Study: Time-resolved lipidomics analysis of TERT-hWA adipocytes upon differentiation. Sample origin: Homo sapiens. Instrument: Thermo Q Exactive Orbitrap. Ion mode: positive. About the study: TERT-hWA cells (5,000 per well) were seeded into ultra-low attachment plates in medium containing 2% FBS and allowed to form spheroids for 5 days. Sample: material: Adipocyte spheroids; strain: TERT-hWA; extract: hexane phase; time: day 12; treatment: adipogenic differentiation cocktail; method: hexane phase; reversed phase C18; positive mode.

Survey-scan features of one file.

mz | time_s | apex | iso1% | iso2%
432.3265 | 432 | 2.5e5 | - | -
376.0603 | 432 | 7.5e4 | - | -
901.6525 | 432 | 6.3e4 | 55 | -
564.3673 | 432 | 6.3e4 | - | -
536.8033 | 432 | 5.9e4 | - | -
674.7750 | 432 | 4.3e4 | - | -
484.8015 | 432 | 3.8e4 | - | -
330.2640 | 432 | 2.7e4 | - | -
492.3569 | 434 | 4.2e4 | - | -
709.8252 | 434 | 3.7e4 | - | -
429.8436 | 434 | 3.7e4 | - | -
310.9131 | 434 | 3.5e4 | - | -
534.4158 | 437 | 6.5e4 | - | -
887.6374 | 437 | 3.9e4 | - | -
360.8510 | 437 | 3.0e4 | - | -
288.2535 | 437 | 2.4e4 | - | -
510.3560 | 440 | 2.7e5 | 35 | -
549.4713 | 440 | 1.9e5 | - | -
859.6062 | 440 | 1.7e5 | 60 | 20
469.2947 | 440 | 8.7e4 | 38 | -
289.1799 | 440 | 7.9e4 | - | -
469.3019 | 440 | 7.0e4 | - | -
537.3170 | 440 | 6.2e4 | - | -
469.3572 | 440 | 5.5e4 | - | -
549.3365 | 440 | 4.1e4 | - | -
312.2300 | 440 | 3.6e4 | - | -
529.3877 | 440 | 3.6e4 | - | -
258.1704 | 440 | 3.3e4 | - | -
520.4367 | 442 | 3.3e5 | - | -
366.3732 | 442 | 2.6e5 | - | -
694.4598 | 442 | 1.6e5 | 57 | -
931.6431 | 442 | 1.5e5 | 61 | 27
447.3150 | 442 | 1.4e5 | 25 | -
447.3797 | 442 | 1.4e5 | 25 | -
666.4288 | 442 | 1.3e5 | - | -
492.4426 | 442 | 1.2e5 | - | -
447.3734 | 442 | 9.2e4 | - | -
492.3754 | 442 | 8.6e4 | - | -
492.4352 | 442 | 8.5e4 | - | -
376.3787 | 442 | 8.2e4 | - | -
911.7165 | 442 | 4.7e4 | - | -
349.2373 | 442 | 4.6e4 | - | -
447.3890 | 442 | 4.1e4 | - | -
283.2262 | 442 | 3.8e4 | - | -
608.4158 | 442 | 3.5e4 | - | -
492.4539 | 442 | 3.3e4 | - | -
505.4009 | 442 | 3.1e4 | - | -
294.2276 | 442 | 2.9e4 | - | -
420.2902 | 445 | 1.1e5 | - | -
538.8002 | 445 | 6.6e4 | - | -
393.2874 | 445 | 4.9e4 | - | -
747.4815 | 445 | 4.2e4 | - | -
460.7833 | 445 | 2.6e4 | - | -
571.3786 | 448 | 3.6e5 | 41 | -
515.3161 | 448 | 3.3e5 | 41 | -
525.3003 | 448 | 3.0e5 | 53 | -
593.3605 | 448 | 1.9e5 | 52 | -
459.2538 | 448 | 9.7e4 | - | -
469.3643 | 448 | 8.1e4 | 37 | -
271.1155 | 448 | 4.2e4 | - | -
302.2327 | 448 | 3.0e4 | - | -
280.0970 | 448 | 2.7e4 | - | -
406.7851 | 448 | 2.6e4 | - | -
421.3103 | 450 | 1.7e5 | - | -
630.8058 | 450 | 3.4e4 | - | -
504.4049 | 450 | 3.0e4 | - | -
400.9034 | 450 | 2.7e4 | - | -
253.2161 | 450 | 2.7e4 | - | -
472.4373 | 453 | 2.5e5 | 35 | -
444.4054 | 453 | 1.9e5 | 28 | -
427.3794 | 453 | 1.2e5 | - | -
316.2849 | 453 | 3.0e4 | - | -
724.5069 | 456 | 7.2e4 | - | -
305.2523 | 456 | 3.7e4 | - | -
702.5370 | 456 | 3.3e4 | - | -
628.1957 | 456 | 2.4e4 | - | -
534.4522 | 458 | 3.1e5 | 42 | -
307.1905 | 458 | 1.9e5 | - | -
649.4023 | 458 | 1.8e5 | - | -
340.3577 | 458 | 1.7e5 | - | -
521.4403 | 458 | 1.3e5 | - | -
910.7136 | 458 | 7.9e4 | - | -
493.3704 | 458 | 5.9e4 | - | -
418.8105 | 458 | 3.4e4 | - | -
284.2070 | 458 | 2.6e4 | - | -
288.9555 | 458 | 2.5e4 | - | -
929.6847 | 461 | 2.3e5 | 62 | -
893.6865 | 461 | 7.2e4 | - | -
375.0670 | 461 | 3.2e4 | - | -
352.2334 | 461 | 3.2e4 | - | -
585.3751 | 461 | 2.3e4 | - | -
426.3135 | 464 | 1.3e5 | - | -
439.8724 | 464 | 3.7e4 | - | -
259.1233 | 464 | 2.8e4 | - | -
362.8533 | 464 | 2.5e4 | - | -
260.1940 | 464 | 2.5e4 | - | -
463.3193 | 467 | 1.3e5 | 33 | -
605.4401 | 467 | 6.2e4 | - | -
562.4839 | 467 | 6.1e4 | 74 | -
494.8305 | 467 | 6.0e4 | - | -
943.7006 | 467 | 3.1e4 | - | -
873.6227 | 467 | 3.0e4 | - | -
460.7836 | 467 | 2.7e4 | - | -
442.3900 | 469 | 4.1e4 | - | -
282.8351 | 469 | 3.5e4 | - | -
281.2110 | 469 | 3.1e4 | - | -
497.8314 | 469 | 2.6e4 | - | -
496.3798 | 472 | 7.0e4 | - | -
448.4366 | 472 | 6.8e4 | - | -
429.8440 | 472 | 3.5e4 | - | -
565.8195 | 472 | 2.8e4 | - | -
777.8137 | 472 | 2.5e4 | - | -
432.3006 | 475 | 2.9e5 | 29 | 29
448.2745 | 475 | 8.7e4 | - | -
572.8482 | 475 | 3.9e4 | - | -
256.8508 | 475 | 3.2e4 | - | -
304.2122 | 475 | 3.0e4 | - | -
274.1648 | 475 | 2.9e4 | - | -
513.3010 | 477 | 1.7e5 | 38 | -
461.3067 | 477 | 1.1e5 | 39 | -
558.3589 | 477 | 9.4e4 | - | -
535.2828 | 477 | 6.4e4 | - | -
302.2330 | 477 | 2.9e4 | - | -
508.8579 | 477 | 2.6e4 | - | -
369.4291 | 477 | 2.6e4 | - | -
592.5519 | 480 | 5.4e4 | - | -
257.0999 | 480 | 2.6e4 | - | -
850.2525 | 483 | 3.0e5 | 81 | 66
516.4269 | 483 | 2.6e5 | 38 | -
648.1946 | 483 | 5.8e4 | 59 | -
484.8019 | 483 | 2.9e4 | - | -
694.4607 | 485 | 2.9e5 | - | -
722.4917 | 485 | 2.1e5 | - | -
521.3823 | 485 | 2.0e5 | 28 | -
544.4582 | 485 | 1.7e5 | 33 | -
537.3564 | 485 | 7.2e4 | - | -
482.2883 | 485 | 3.4e4 | - | -
283.9733 | 485 | 2.8e4 | - | -
393.3396 | 488 | 1.2e5 | - | -
267.1207 | 488 | 2.7e4 | - | -
436.4000 | 488 | 2.4e4 | - | -
328.2851 | 488 | 2.3e4 | - | -
686.1833 | 490 | 2.6e5 | 63 | 46
490.3934 | 490 | 2.5e5 | 27 | -
467.3174 | 490 | 2.0e5 | 27 | -
445.3353 | 490 | 5.1e4 | - | -
316.2486 | 490 | 2.7e4 | - | -
698.7918 | 490 | 2.3e4 | - | -
317.8859 | 490 | 2.3e4 | - | -
475.3792 | 493 | 1.8e5 | 29 | -
654.2480 | 493 | 8.7e4 | 59 | -
462.1475 | 493 | 7.5e4 | - | -
513.3367 | 493 | 4.2e4 | - | -
483.2919 | 493 | 3.5e4 | - | -
432.2814 | 493 | 2.4e4 | - | -
372.0663 | 496 | 2.3e5 | 13 | 92
497.3612 | 496 | 1.9e5 | 32 | -
318.2280 | 496 | 3.2e4 | - | -
699.7974 | 496 | 2.3e4 | - | -
578.3743 | 498 | 4.0e4 | - | -
284.2225 | 498 | 3.0e4 | - | -
352.2485 | 498 | 2.8e4 | - | -
280.2486 | 498 | 2.3e4 | - | -
513.3015 | 501 | 1.1e5 | - | -
558.3593 | 501 | 1.0e5 | - | -
535.2831 | 501 | 8.6e4 | - | -
311.1470 | 501 | 2.6e4 | - | -
283.1906 | 501 | 2.3e4 | - | -
547.3795 | 504 | 2.4e5 | 39 | -
569.3640 | 504 | 2.3e5 | 35 | -
592.4372 | 504 | 1.6e5 | 44 | -
585.3580 | 504 | 7.2e4 | 51 | -
332.3316 | 504 | 6.0e4 | - | -
288.9557 | 504 | 2.8e4 | - | -
569.3858 | 507 | 1.7e5 | 32 | -
564.4302 | 507 | 1.2e5 | - | -
724.5076 | 507 | 1.1e5 | 45 | -
592.4616 | 507 | 6.4e4 | - | -
679.4497 | 507 | 5.5e4 | - | -
696.4763 | 507 | 4.6e4 | - | -
701.4324 | 507 | 4.4e4 | - | -
399.1786 | 507 | 2.8e4 | - | -
313.2358 | 507 | 2.0e4 | - | -
414.8680 | 509 | 2.5e4 | - | -
548.5258 | 512 | 6.1e4 | - | -
436.4004 | 512 | 2.4e4 | - | -
310.2012 | 515 | 2.6e4 | - | -
608.4687 | 518 | 2.1e5 | 40 | -
394.4048 | 518 | 8.0e4 | - | -
368.3893 | 518 | 4.6e4 | - | -
404.4105 | 518 | 3.8e4 | - | -
1194.8207 | 520 | 2.5e5 | 95 | 35
506.4006 | 520 | 1.6e5 | - | -
351.0997 | 526 | 1.2e5 | - | -
609.3964 | 526 | 8.6e4 | - | -
481.4737 | 526 | 5.3e4 | - | -
262.2533 | 526 | 2.3e4 | - | -
422.3426 | 528 | 2.2e5 | 31 | -
383.3315 | 528 | 8.2e4 | - | -
511.3772 | 528 | 4.5e4 | - | -
